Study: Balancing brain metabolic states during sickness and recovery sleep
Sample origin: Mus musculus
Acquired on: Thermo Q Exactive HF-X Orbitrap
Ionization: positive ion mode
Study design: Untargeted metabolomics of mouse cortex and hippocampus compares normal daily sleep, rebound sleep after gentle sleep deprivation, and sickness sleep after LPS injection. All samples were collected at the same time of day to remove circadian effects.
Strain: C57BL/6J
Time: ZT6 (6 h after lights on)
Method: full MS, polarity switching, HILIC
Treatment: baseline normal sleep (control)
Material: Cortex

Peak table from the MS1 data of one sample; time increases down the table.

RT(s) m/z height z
1084 214.0907 2.5e6 -
1085 212.0707 4.0e5 -
1086 122.0811 2.3e6 -
1086 176.9745 1.0e6 1
1086 212.0984 9.9e5 1
1086 194.0007 6.2e5 -
1087 352.9476 3.1e5 -
1088 195.0011 3.8e5 -
1088 194.0030 2.8e5 -
1089 352.9449 3.0e5 -
1090 217.1069 2.6e6 -
1090 529.9021 3.4e5 -
1091 530.9028 3.4e5 -
1091 176.9885 3.4e5 -
1091 352.8826 2.6e5 -
1095 352.9229 3.3e5 -
1098 135.1015 2.4e6 -
1098 176.9902 6.6e5 -
1099 104.0705 4.3e6 -
1099 171.1127 2.9e6 -
1099 122.0811 2.4e6 -
1099 132.1019 2.3e6 -
1101 124.0869 7.9e5 -
1104 352.9230 3.4e5 -
1104 193.9922 2.6e5 -
1106 353.9380 1.0e6 -
1106 257.9774 3.1e5 -
1107 212.0892 4.5e5 -
1108 135.1015 2.5e6 -
1108 176.9667 6.6e5 -
1108 212.1193 4.1e5 -
1110 86.0600 1.1e6 -
1111 904.7842 2.7e5 -
1112 176.9668 7.0e5 -
1113 176.9909 5.9e5 -
1114 132.1019 2.1e6 -
1115 104.0705 3.9e6 -
1115 122.0811 2.3e6 -
1116 158.9606 2.7e6 -
1116 704.8622 2.3e6 -
1116 176.9523 6.6e5 -
1116 352.9228 3.8e5 -
1116 220.1819 3.3e5 -
1116 176.9785 2.8e5 -
1117 132.1019 2.1e6 -
1117 152.1281 1.4e6 -
1117 98.9841 1.1e6 -
1117 86.0600 9.8e5 -
1117 127.0753 4.8e5 -
1117 196.0019 4.2e5 -
1117 84.0444 3.2e5 -
1117 217.1797 2.8e5 -
1119 176.9897 6.7e5 -
1120 135.1015 2.6e6 -
1120 178.9753 1.1e6 -
1120 176.9911 5.5e5 -
1122 104.0705 3.6e6 -
1122 212.0894 4.4e5 -
1123 880.8259 7.8e5 -
1123 728.8220 5.7e5 -
1123 463.1455 4.3e5 -
1123 904.7844 3.2e5 -
1124 176.9671 7.6e5 -
1124 550.8681 6.4e5 -
1124 157.1223 5.3e5 1
1124 213.0947 3.2e5 -
1124 271.1431 3.1e5 -
1125 536.8843 4.2e5 -
1125 193.9927 3.0e5 -
1128 574.8387 3.2e5 -
1129 135.1015 2.7e6 -
1129 193.9929 3.0e5 -
1131 259.9662 7.5e5 -
1132 124.0968 2.6e6 -
1132 217.1070 2.5e6 -
1133 130.0498 1.8e6 -
1133 143.1067 1.4e6 -
1133 464.1425 3.3e5 -
1133 176.9774 2.6e5 -
1133 447.1159 2.6e5 -
1134 235.9662 1.5e6 -
1134 113.0596 3.7e5 -
1135 376.8927 1.1e6 -
1135 369.9613 1.0e6 -
1135 176.9759 5.9e5 1
1135 352.9498 2.8e5 -
1137 176.9672 5.9e5 -
1137 352.9246 3.5e5 -
1137 352.9230 3.2e5 -
1137 193.9936 2.5e5 -
1138 124.0968 2.6e6 -
1138 552.8442 1.5e6 -
1138 552.8566 1.4e6 -
1138 212.0894 4.1e5 -
1138 411.9173 3.8e5 -
1138 374.9044 2.9e5 -
1140 176.9531 4.3e5 -
1140 393.9194 4.3e5 -
1141 148.0604 3.5e5 -
1143 394.8909 8.0e5 -
1143 212.0903 4.6e5 -
1143 398.8746 3.5e5 -
1145 212.1011 3.9e5 -
1145 212.1208 3.5e5 -
1147 130.0499 1.9e6 -
1147 136.0215 1.5e6 -
1147 86.0600 1.2e6 -
1147 129.0909 1.1e6 -
1147 119.0395 5.1e5 -
1147 143.0396 4.6e5 -
1147 123.0403 4.2e5 -
1147 134.0448 4.0e5 -
1147 129.1273 3.2e5 -
1148 176.0554 7.9e5 -
1151 122.0812 2.8e6 -
1153 396.8987 6.6e5 -
1153 236.9378 4.1e5 -
1153 416.8728 3.8e5 -
1154 223.0636 1.2e6 -
1154 220.9351 1.1e6 -
1154 276.9303 6.3e5 -
1154 253.9643 3.2e5 -
1154 236.9089 2.9e5 -
1155 132.1019 3.3e6 1
1155 234.1851 9.7e5 1
1155 161.0961 9.4e5 1
1155 254.9483 5.9e5 -
1155 220.1331 4.5e5 -
1155 201.1484 4.4e5 -
1155 229.1798 3.3e5 -
1156 327.2527 4.8e6 1
1156 488.3942 4.4e6 1
1156 228.1958 1.4e6 1
1156 419.3151 5.5e5 1
1156 275.1752 4.4e5 -
1156 310.2010 3.1e5 -
1156 272.2581 3.1e5 -
1156 244.2269 2.8e5 -
1156 230.2478 2.6e5 -
1156 211.1693 2.6e5 -
1157 355.2840 5.4e6 1
1157 663.4531 1.8e6 1
1157 383.3152 1.3e6 1
1157 680.4797 4.6e5 1
1157 447.3465 3.2e5 1
1157 271.9748 3.0e5 -
1157 198.1853 2.7e5 -
1157 242.9169 2.6e5 -
1157 197.1536 2.5e5 -
1158 544.4569 4.7e6 1
1158 224.2008 8.4e5 1
1158 191.0855 5.6e5 -
1158 228.2322 4.8e5 -
1158 200.2009 4.6e5 -
1158 282.2789 4.3e5 -
1158 310.3101 4.0e5 -
1158 256.2633 3.2e5 -
1158 209.1900 2.6e5 -
1159 247.1804 1.6e6 1
1159 572.4881 9.7e5 1
1159 284.2946 3.3e5 -
1159 186.1853 3.0e5 -
1159 222.1852 3.0e5 -
1159 210.1853 3.0e5 -
1159 521.3810 2.6e5 -
1161 194.0846 2.6e6 -
1161 233.1899 1.2e6 1
1161 647.4582 1.2e6 1
1161 250.1800 5.8e5 -
1161 249.1959 4.4e5 1
1161 172.1696 3.2e5 -
1162 144.9822 3.2e6 -
1162 219.0474 3.3e5 -
1162 205.1587 2.9e5 -
1162 191.1430 2.9e5 -
1162 236.0739 2.7e5 -
1163 250.9877 1.0e6 -
1163 122.0964 5.5e5 -
1163 268.0141 2.8e5 -
1163 311.1639 2.6e5 -
1165 128.9535 2.6e5 -
1166 194.0845 2.2e6 -
1166 146.9803 1.4e6 -
1169 128.1070 5.2e6 -
1169 239.1388 2.8e6 -
1170 195.1128 4.3e5 -
1178 128.1069 4.5e6 -
1181 202.1801 5.3e5 -
1189 239.1388 2.7e6 -
1189 902.8161 1.2e6 -
1195 903.8195 7.6e5 -
1195 876.8006 3.4e5 1
1199 124.0869 3.5e6 -
1199 904.8242 2.6e5 1
1205 128.1069 5.5e6 -
1205 124.0869 4.1e6 -
1217 85.0760 3.9e5 -
1224 98.0712 7.9e5 -
1224 73.0760 5.7e5 -
1224 140.0818 5.1e5 -
1224 84.0556 3.4e5 -
1224 112.0869 3.4e5 -
1227 114.0662 2.6e6 -
1228 124.0870 5.5e6 -
1228 239.1388 3.2e6 -
1232 98.0712 7.4e5 -
1232 140.0818 5.2e5 -
1232 137.0822 4.1e5 -
1232 110.0713 3.6e5 -
1232 122.0713 3.4e5 -
1238 85.0760 1.1e6 -
1238 103.0866 3.3e5 -
1254 114.0662 2.7e6 -
1263 104.0705 2.0e6 -
1263 104.1069 6.3e5 -
1268 239.1388 4.3e6 -
1272 85.0760 2.0e6 -
1272 194.0845 1.3e6 -
1277 194.0845 1.4e6 -
1279 125.0709 3.9e6 -
1279 104.0705 2.2e6 -
1284 239.1388 4.7e6 -
1285 85.0760 9.3e5 -
1289 113.0709 6.4e5 -
1289 73.0760 6.0e5 -
1289 84.0556 5.2e5 -
1291 137.0822 3.7e5 -
1293 85.0760 3.2e6 -
1293 83.0603 2.3e6 -
1293 98.0712 1.7e6 -
1293 101.0709 1.5e6 -
1293 112.0869 1.2e6 -
1293 103.0866 1.1e6 -
1293 126.1026 1.0e6 -
1293 99.0553 1.0e6 -
1293 110.0713 9.6e5 -
1293 140.0818 7.6e5 -
1293 119.0815 6.8e5 -
1293 97.0760 5.9e5 -
1293 122.0713 5.5e5 -
1293 151.0980 5.2e5 -
1293 153.1135 4.4e5 -
1293 87.0917 4.3e5 -
1293 111.0917 4.3e5 -
1293 76.0393 4.1e5 -
1293 128.1183 3.6e5 -
1293 101.0346 3.4e5 -
1293 136.0869 3.4e5 -
1293 128.0819 3.2e5 -
1293 87.0553 3.0e5 -
1293 138.1025 2.8e5 -
1293 115.0866 2.8e5 -
1293 163.0978 2.7e5 -
1297 194.0845 1.6e6 -
1299 85.0760 2.0e6 -
1307 85.0760 4.9e5 -
1310 104.0705 2.5e6 -
1314 104.0705 2.4e6 -
1320 85.0760 2.3e6 -
1320 103.0866 6.2e5 -
1323 212.0983 2.5e5 -
1326 239.1388 4.9e6 -
1326 85.0760 2.0e6 -
1326 98.0713 1.5e6 -
1326 112.0869 8.9e5 -
1326 103.0865 5.8e5 -
1326 110.0713 5.3e5 -
1326 122.0712 4.3e5 -
1326 137.0822 2.8e5 -
1333 194.0845 1.9e6 -
1340 98.0713 1.2e6 -
1340 85.0760 7.1e5 -
1346 239.1389 4.9e6 -
1346 194.0845 2.1e6 -
1347 85.0760 4.7e5 -
1348 135.1015 3.1e6 -
1356 194.0845 2.0e6 -
1364 85.0760 2.0e6 -
1364 112.0869 7.1e5 -
1364 103.0865 5.7e5 -
1364 110.0713 5.1e5 -
1364 97.0760 5.0e5 -
1364 122.0713 3.6e5 -
1364 87.0553 2.6e5 -
1364 136.0870 2.6e5 -
1367 239.1389 4.7e6 -
1367 104.0706 3.4e6 -
1367 194.0845 2.4e6 -
1377 194.0845 2.4e6 -
1377 85.0760 1.1e6 -
1377 110.0713 3.5e5 -
1378 98.0713 1.1e6 -
1378 112.0869 6.9e5 -
1378 137.0822 3.9e5 -
1378 123.0665 2.7e5 -
1380 194.0845 2.5e6 -
1382 239.1389 5.1e6 -
1382 104.0706 3.8e6 -
1390 194.0845 2.6e6 -
1390 130.1590 2.2e6 -
1391 85.0760 1.2e6 -
1391 103.0866 2.7e5 -
1395 132.1019 1.5e6 -
1396 104.0705 4.6e6 -
1398 85.0760 2.7e6 -
1398 98.0713 1.5e6 -
1398 112.0869 1.0e6 -
1398 110.0713 9.8e5 -
1398 103.0865 7.7e5 -
1398 84.0556 5.8e5 -
1398 97.0760 5.3e5 -
1398 122.0713 5.1e5 -
1398 137.0821 3.8e5 -
1398 163.0978 2.9e5 -
1398 76.0393 2.8e5 -
1398 101.0345 2.7e5 -
1401 194.0845 2.7e6 -
1405 124.0969 1.2e6 -
1406 194.0845 2.9e6 -
1408 98.0713 1.8e6 -
1408 112.0869 1.1e6 -
1408 110.0713 6.6e5 -
1408 140.0818 6.3e5 -
1408 85.0760 5.6e5 -
1408 122.0712 5.4e5 -
1408 137.0821 4.6e5 -
1408 97.0760 4.4e5 -
1408 123.0665 3.6e5 -
1408 179.0927 3.3e5 -
1408 126.0662 3.2e5 -
1408 136.0870 3.0e5 -
1408 163.0978 2.9e5 -
1416 132.1019 1.4e6 -
1418 124.0969 1.3e6 -
1419 85.0760 1.5e6 -
1419 103.0865 4.5e5 -
1429 239.1388 4.9e6 -
1429 104.0705 4.4e6 -
1429 194.0845 3.1e6 -
1429 130.1590 2.4e6 -
1429 98.0712 1.4e6 -
1429 85.0760 1.0e6 -
1429 110.0712 6.6e5 -
1429 122.0712 4.5e5 -
1438 104.0705 4.0e6 -
1438 85.0760 2.0e6 -
1442 239.1388 5.0e6 -
1450 104.0705 4.5e6 -
1457 85.0759 1.8e6 -
1457 103.0865 4.8e5 -
1457 126.1025 3.6e5 -
1466 112.0868 8.5e5 -
1466 97.0760 4.6e5 -
1466 111.0916 2.7e5 -
1469 104.0705 4.6e6 -
1469 85.0759 2.1e6 -
1469 103.0865 7.8e5 -
1469 110.0712 5.0e5 -
1469 76.0392 2.8e5 -
1471 194.0845 3.5e6 -
1471 98.0712 8.7e5 -
1474 217.1069 2.5e6 -
1481 124.0968 1.6e6 -
1485 239.1388 4.8e6 -
1485 171.1127 4.8e6 -
1485 104.0705 4.6e6 -
1485 118.0862 3.5e6 -
1485 130.1590 2.7e6 -
1485 132.1018 1.5e6 -
1489 217.1069 2.8e6 -
1493 98.0712 1.5e6 -
1493 112.0869 8.4e5 -
1493 140.0818 7.0e5 -
1493 137.0822 5.4e5 -
1493 123.0665 4.0e5 -
1493 179.0927 3.5e5 -
1493 165.0770 3.2e5 -
1493 126.0662 3.1e5 -
1493 136.0869 2.9e5 -
1493 152.0818 2.8e5 -
1501 85.0760 2.8e6 -
1501 103.0865 6.2e5 -
1501 110.0713 6.1e5 -
1501 76.0392 4.7e5 -
1501 126.1025 3.6e5 -
1503 122.0712 3.2e5 -
1505 190.1073 1.7e6 -
1509 194.0845 4.2e6 -
1513 140.0818 6.8e5 -
1513 179.0926 3.0e5 -
1513 123.0665 2.8e5 -
1513 126.0661 2.6e5 -
1516 85.0760 3.1e6 -
1516 98.0712 1.8e6 -
1516 112.0869 1.1e6 -
1516 99.0552 9.7e5 -
1516 103.0866 9.5e5 -
1516 110.0712 8.3e5 -
1516 84.0556 6.5e5 -
1516 97.0760 6.3e5 -
